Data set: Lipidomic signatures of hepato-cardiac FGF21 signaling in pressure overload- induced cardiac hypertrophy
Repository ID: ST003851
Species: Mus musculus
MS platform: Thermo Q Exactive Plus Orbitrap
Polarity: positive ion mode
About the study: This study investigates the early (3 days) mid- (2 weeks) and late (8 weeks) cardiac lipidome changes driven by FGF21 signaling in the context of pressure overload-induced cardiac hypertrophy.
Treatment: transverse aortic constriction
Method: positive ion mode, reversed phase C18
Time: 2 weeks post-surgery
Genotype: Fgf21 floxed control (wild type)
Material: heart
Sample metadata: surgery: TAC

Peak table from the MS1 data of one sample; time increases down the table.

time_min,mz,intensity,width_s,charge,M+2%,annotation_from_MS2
15.29,868.7379,2.7e7,8,1,17,
15.29,892.7377,1.4e7,8,1,28,
15.29,910.7845,5.0e6,8,1,-,
15.29,934.7843,2.2e6,8,1,-,
15.29,892.7173,2.0e6,8,-,-,
15.32,894.7492,1.8e8,8,1,11,
15.32,936.8007,1.8e7,8,1,22,
15.32,964.8308,1.5e7,10,-,-,
15.32,944.7461,1.2e7,8,1,-,
15.32,978.8465,8.7e6,8,-,-,
15.32,950.8141,2.8e6,12,1,-,
15.32,937.7813,2.4e6,12,-,-,
15.36,944.7672,7.1e7,8,1,-,TG 58:10; C61H98O6 [M+NH4]+
15.36,986.8161,1.1e7,8,1,-,
15.36,830.7231,7.8e6,8,1,-,C52H96NO6+
15.36,1014.8468,6.6e6,6,1,-,
15.36,1028.8627,4.6e6,8,1,-,
15.39,863.6907,5.3e7,6,1,-,
15.39,881.7200,4.3e7,6,1,9,
15.39,968.7683,1.9e7,8,-,-,
15.39,197.0804,1.3e7,6,-,-,C10H13O4+
15.39,922.7628,1.2e7,8,1,25,
15.39,994.7841,7.2e6,6,1,-,
15.39,856.7388,6.8e6,8,1,16,TG 51:5; C54H94O6 [M+NH4]+
15.39,964.8078,3.5e6,10,1,25,
15.42,880.7169,3.8e7,8,-,-,
15.42,766.6915,2.2e6,8,-,-,
15.46,601.5185,8.2e7,8,1,8,C39H70O5 [M+H-H2O]+
15.46,1471.0345,3.6e7,8,1,39,
15.46,947.7868,3.4e7,6,1,-,
15.46,1454.0081,2.2e7,8,1,41,
15.46,792.7073,1.1e7,8,1,-,
15.46,988.8320,7.0e6,6,1,-,
15.46,947.7638,5.9e6,10,-,-,
15.46,921.7496,5.3e6,21,-,-,
15.46,1016.8623,5.1e6,6,1,-,
15.46,1445.0196,4.7e6,8,1,38,
15.46,575.5030,4.2e6,10,1,-,
15.46,906.7538,3.9e6,8,1,-,
15.46,1427.9927,3.0e6,8,1,41,
15.46,1030.8758,2.6e6,10,1,-,
15.46,577.5188,2.1e6,8,-,-,
15.49,818.7231,1.3e7,8,1,-,
15.49,962.8160,9.5e6,6,1,-,
15.49,1480.0229,9.1e6,8,1,43,
15.49,990.8465,6.9e6,6,1,-,
15.49,996.8001,6.3e6,8,1,-,
15.49,629.5503,5.3e6,8,1,10,
15.49,1497.0493,5.1e6,8,1,24,
15.49,1004.8627,4.1e6,8,1,-,
15.49,778.6065,2.8e6,6,2,-,
15.49,603.5341,2.2e6,8,-,-,
15.53,844.7374,8.5e7,8,1,14,TG 50:4; C53H94O6 [M+NH4]+
15.53,970.7837,1.4e7,12,1,-,TG 60:11; C63H100O6 [M+NH4]+
15.53,886.7854,9.8e6,8,1,18,
15.53,914.8156,7.9e6,10,1,17,
15.53,928.8312,4.7e6,8,1,-,
15.53,970.7599,2.6e6,6,1,-,
15.53,944.7455,2.4e6,6,-,-,
15.56,868.7390,1.0e7,8,1,-,TG 52:6; C55H94O6 [M+NH4]+
15.56,912.7999,9.3e6,10,1,-,C58H106NO6+
15.56,954.8468,4.3e6,10,1,-,
15.56,637.5186,3.1e6,6,-,-,
15.60,896.7627,6.0e8,6,1,3,
15.60,870.7540,1.5e8,8,1,18,TG 52:5; C55H96O6 [M+NH4]+
15.60,966.8469,3.8e7,8,1,22,
15.60,938.8155,2.9e7,8,1,5,
15.60,980.8625,1.8e7,8,1,23,
15.60,899.7794,1.3e7,8,-,-,
15.60,946.7612,7.5e6,10,-,-,
15.60,925.8023,7.1e6,8,-,-,
15.60,966.8223,7.1e6,6,1,29,
15.60,938.7928,6.4e6,6,-,-,
15.60,920.7468,5.8e6,19,-,-,
15.60,952.8312,4.9e6,8,1,-,
15.60,937.7978,4.1e6,10,-,-,
15.60,980.8366,3.2e6,6,1,25,
15.63,920.7651,1.8e8,8,1,-,
15.63,946.7839,9.0e7,8,1,-,
15.63,947.7653,1.7e7,8,-,-,
15.63,962.8159,1.2e7,8,1,-,
15.63,990.8474,1.1e7,12,1,-,
15.63,988.8317,7.7e6,8,1,19,
15.63,1016.8627,6.3e6,8,1,-,
15.63,1004.8629,5.8e6,8,1,-,
15.63,1030.8782,4.1e6,8,1,-,
15.66,972.7998,8.1e6,11,1,-,
15.66,577.5187,6.2e6,11,1,8,C37H69O4+
15.66,832.7388,5.1e6,8,1,-,TG 49:3; C52H94O6 [M+NH4]+
15.66,1447.0349,3.6e6,11,1,44,
15.66,1430.0082,2.4e6,11,1,41,
15.70,884.7698,1.8e7,8,1,20,
15.70,858.7544,1.6e7,8,1,17,TG 51:4; C54H96O6 [M+NH4]+
15.70,603.5348,3.9e6,8,1,-,
15.70,926.8164,3.4e6,8,1,-,
15.70,1474.0530,2.8e6,11,1,18,
15.74,922.7810,1.3e8,8,1,17,TG 56:7; C59H100O6 [M+NH4]+
15.74,948.7985,5.0e7,8,1,27,
15.74,964.8310,1.2e7,11,1,-,
15.74,992.8619,9.2e6,8,1,25,
15.74,949.7809,6.6e6,8,1,-,
15.74,1006.8781,6.6e6,8,1,-,
15.74,1018.8780,4.4e6,8,1,-,
15.74,908.7699,3.5e6,8,1,-,
15.74,1032.8934,3.2e6,8,1,-,
15.74,910.7853,3.0e6,16,1,-,TG 55:6; C58H100O6 [M+NH4]+
15.77,794.7232,9.8e6,8,1,-,
15.77,897.7535,4.0e6,11,-,-,
15.77,934.7848,3.5e6,6,1,-,
15.77,998.8156,2.4e6,18,1,-,TG 62:11; C65H104O6 [M+NH4]+
15.77,768.7074,2.4e6,6,1,-,
15.81,846.7521,1.9e8,8,1,12,TG 50:3; C53H96O6 [M+NH4]+
15.81,820.7385,7.2e7,6,1,15,TG 48:2; C51H94O6 [M+NH4]+
15.81,888.8007,1.5e7,8,1,-,
15.81,930.8456,7.6e6,10,1,-,
15.81,862.7856,6.4e6,6,1,-,
15.81,904.8316,3.2e6,6,1,-,C57H110NO6+
15.84,872.7681,8.2e8,6,1,17,
15.84,899.7676,7.5e7,12,1,6,
15.84,942.8459,3.3e7,6,1,23,
15.84,914.8148,3.0e7,8,1,6,
15.84,956.8622,1.3e7,8,1,20,
15.84,913.7936,6.7e6,6,-,-,
15.84,877.7248,4.5e6,6,1,-,
15.84,915.7964,2.4e6,6,1,-,
15.87,898.7758,8.5e8,6,1,14,TG 54:5; C57H100O6 [M+NH4]+
15.87,968.8621,4.1e7,6,1,25,
15.87,940.8311,2.8e7,8,1,22,
15.87,982.8777,1.7e7,8,1,24,
15.87,968.8365,8.9e6,6,1,40,
15.87,940.8084,6.0e6,6,1,-,
15.87,954.8463,5.7e6,6,1,41,
15.87,903.7393,5.0e6,8,1,22,
15.87,896.7496,4.2e6,16,-,-,
15.87,902.7968,3.8e6,6,1,-,
15.87,881.7586,2.2e6,6,-,-,
15.87,996.8577,2.0e6,8,-,-,
15.90,922.7834,1.0e8,6,1,-,
15.90,896.7701,6.9e7,6,1,-,TG 54:6; C57H98O6 [M+NH4]+
15.90,948.7980,4.9e7,8,1,-,
15.90,923.7663,1.5e7,6,-,-,
15.90,925.7822,1.1e7,14,-,-,
15.90,948.7760,9.0e6,10,-,-,
15.90,964.8313,8.8e6,8,-,-,
15.90,992.8623,8.3e6,14,1,-,
15.90,1006.8781,4.9e6,8,-,-,
15.90,577.5185,4.6e6,10,-,-,C37H69O4+
15.90,980.8627,3.0e6,12,1,83,C63H114NO6+
15.94,974.8153,1.2e7,8,1,-,
15.94,990.8475,6.7e6,8,1,-,
15.94,1018.8789,4.3e6,8,1,-,
15.94,1032.8941,3.5e6,8,1,-,
15.97,860.7697,3.1e7,8,1,18,TG 51:3; C54H98O6 [M+NH4]+
15.97,834.7548,1.1e7,6,1,16,C52H100NO6+
15.97,902.8172,4.3e6,8,-,-,
16.01,924.7978,7.5e7,14,1,-,C59H106NO6+
16.01,886.7856,3.5e7,6,1,19,
16.01,950.8138,3.4e7,10,1,25,
16.01,912.8012,1.6e7,8,1,-,C58H106NO6+
16.01,966.8470,8.8e6,14,1,-,
16.01,994.8777,6.5e6,12,1,-,
16.01,1008.8940,5.2e6,12,1,-,
16.01,950.7913,5.1e6,10,-,-,
16.01,951.7962,4.9e6,10,1,-,
16.04,906.7908,4.6e6,10,-,-,
16.04,936.8007,4.0e6,6,1,-,
16.08,822.7546,7.2e7,8,1,14,TG 48:1; C51H96O6 [M+NH4]+
16.08,796.7393,1.5e7,8,1,-,TG 46:0; C49H94O6 [M+NH4]+
16.08,864.8019,5.5e6,6,-,-,
16.08,906.8463,2.2e6,12,1,-,
16.11,874.7817,1.1e9,8,1,15,
16.11,848.7693,3.4e8,8,1,17,TG 50:2; C53H98O6 [M+NH4]+
16.11,901.7851,6.8e7,10,1,-,
16.11,944.8617,4.4e7,8,1,21,
16.11,916.8310,3.4e7,8,1,-,
16.11,958.8782,1.6e7,8,1,26,
16.11,890.8163,1.0e7,8,1,-,
16.11,601.5185,9.8e6,8,1,-,
16.11,575.5027,7.9e6,8,1,-,C37H67O4+
16.11,915.8110,7.7e6,8,1,41,
16.11,930.8459,5.6e6,8,-,-,
16.11,932.8627,5.0e6,8,1,22,
16.11,879.7404,2.8e6,8,1,-,
16.11,958.8518,2.5e6,8,1,-,
16.11,890.7965,2.4e6,10,-,-,
16.11,551.5029,2.0e6,8,-,-,
16.11,973.8609,2.0e6,6,-,-,
16.14,900.7944,5.1e8,6,1,23,
16.14,926.8141,1.3e8,8,1,22,
16.14,970.8778,2.9e7,8,1,28,
16.14,926.7936,2.3e7,12,1,29,
16.14,942.8470,2.2e7,8,1,36,
16.14,984.8937,1.3e7,8,1,23,
16.14,996.8936,8.9e6,8,1,-,
16.14,1010.9094,4.3e6,8,1,-,
16.14,942.8245,3.6e6,8,1,-,
16.14,905.7553,3.3e6,14,1,-,
16.14,984.8675,2.2e6,8,1,-,
16.14,931.7710,2.1e6,10,1,-,
16.18,950.8151,3.6e7,8,1,8,
